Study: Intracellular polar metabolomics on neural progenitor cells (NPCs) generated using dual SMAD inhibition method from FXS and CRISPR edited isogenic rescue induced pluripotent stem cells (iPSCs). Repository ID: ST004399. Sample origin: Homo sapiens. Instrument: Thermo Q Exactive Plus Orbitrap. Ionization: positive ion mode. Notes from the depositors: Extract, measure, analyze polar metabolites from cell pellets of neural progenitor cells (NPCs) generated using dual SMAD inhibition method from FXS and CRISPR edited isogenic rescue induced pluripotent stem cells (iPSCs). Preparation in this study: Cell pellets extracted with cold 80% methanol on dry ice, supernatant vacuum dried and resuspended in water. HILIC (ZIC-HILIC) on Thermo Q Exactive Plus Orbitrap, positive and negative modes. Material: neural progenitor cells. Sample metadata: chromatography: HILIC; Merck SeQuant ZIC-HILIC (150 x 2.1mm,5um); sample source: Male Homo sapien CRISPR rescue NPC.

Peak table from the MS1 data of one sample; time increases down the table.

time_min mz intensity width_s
8.66 137.059 2.1e5 38
8.66 85.042 1.8e5 10
8.66 150.077 1.7e5 31
8.66 101.035 1.6e5 6
8.68 158.044 3.1e5 7
8.68 491.156 2.1e5 7
8.71 582.209 6.9e5 16
8.71 148.052 3.7e5 11
8.73 184.027 3.4e5 11
8.76 149.092 4.6e5 99
8.76 207.058 2.8e5 16
8.76 429.102 2.8e5 17
8.76 118.089 2.0e5 10
8.78 592.161 5.8e5 11
8.78 80.973 3.1e5 11
8.78 185.293 2.1e5 16
8.80 166.026 3.7e5 20
8.80 572.186 2.6e5 13
8.83 116.034 4.7e5 7
8.83 140.011 4.2e5 17
8.83 162.076 4.1e5 13
8.83 578.226 3.4e5 13
8.83 265.079 2.5e5 18
8.83 182.864 2.2e5 16
8.83 405.095 1.9e5 13
8.83 71.071 1.8e5 16
8.83 159.076 1.6e5 35
8.85 367.115 6.3e5 13
8.85 301.152 3.5e5 11
8.85 91.784 2.7e5 10
8.85 124.041 2.6e5 13
8.85 251.069 2.3e5 16
8.87 487.072 4.6e5 20
8.87 184.106 4.5e5 18
8.87 378.123 2.8e5 17
8.90 449.087 2.8e5 18
8.94 284.032 2.8e5 27
8.94 106.106 1.8e5 13
8.97 290.171 3.6e5 10
8.97 144.982 3.5e5 20
8.97 316.189 2.1e5 10
8.97 71.073 1.9e5 13
8.97 611.101 1.4e5 7
8.97 87.044 1.1e5 29
8.99 250.626 3.7e5 7
8.99 428.178 1.5e5 7
9.02 223.165 1.3e5 13
9.02 173.092 1.1e5 21
9.04 292.102 5.7e5 11
9.04 508.170 3.8e5 17
9.04 90.055 2.8e5 24
9.04 351.096 2.0e5 11
9.04 455.075 2.0e5 9
9.04 211.107 1.2e5 56
9.06 395.108 6.6e5 11
9.06 431.072 3.6e5 11
9.06 308.064 2.7e5 11
9.06 216.014 2.6e5 9
9.06 100.022 2.4e5 10
9.06 213.040 1.9e5 10
9.06 325.043 1.8e5 10
9.06 791.153 1.8e5 14
9.06 199.107 1.3e5 31
9.06 166.086 1.3e5 11
9.06 325.153 1.0e5 11
9.09 290.020 5.5e5 11
9.09 422.035 4.0e5 13
9.09 423.078 3.4e5 9
9.09 194.032 1.5e5 10
9.09 218.113 1.4e5 10
9.09 172.072 1.4e5 9
9.09 195.016 8.8e4 7
9.11 348.085 7.3e5 11
9.11 97.029 2.2e5 11
9.11 819.122 1.6e5 9
9.11 205.082 9.7e4 24
9.11 616.044 8.5e4 6
9.11 152.057 8.1e4 44
9.11 148.057 7.1e4 11
9.13 282.118 3.6e5 13
9.13 115.063 3.4e5 13
9.13 630.070 3.3e5 14
9.13 625.115 1.9e5 7
9.13 247.166 1.8e5 204
9.13 283.122 1.7e5 19
9.13 167.154 1.3e5 37
9.13 118.123 1.1e5 56
9.13 234.025 1.1e5 13
9.13 277.061 8.7e4 13
9.13 422.122 8.4e4 9
9.13 164.070 6.4e4 13
9.16 168.065 7.3e5 14
9.16 96.045 5.5e5 19
9.16 615.153 3.3e5 10
9.16 175.144 1.0e5 13
9.16 339.263 7.5e4 37
9.18 260.053 1.8e5 11
9.18 127.039 1.7e5 13
9.18 322.017 1.6e5 13
9.18 304.114 1.3e5 11
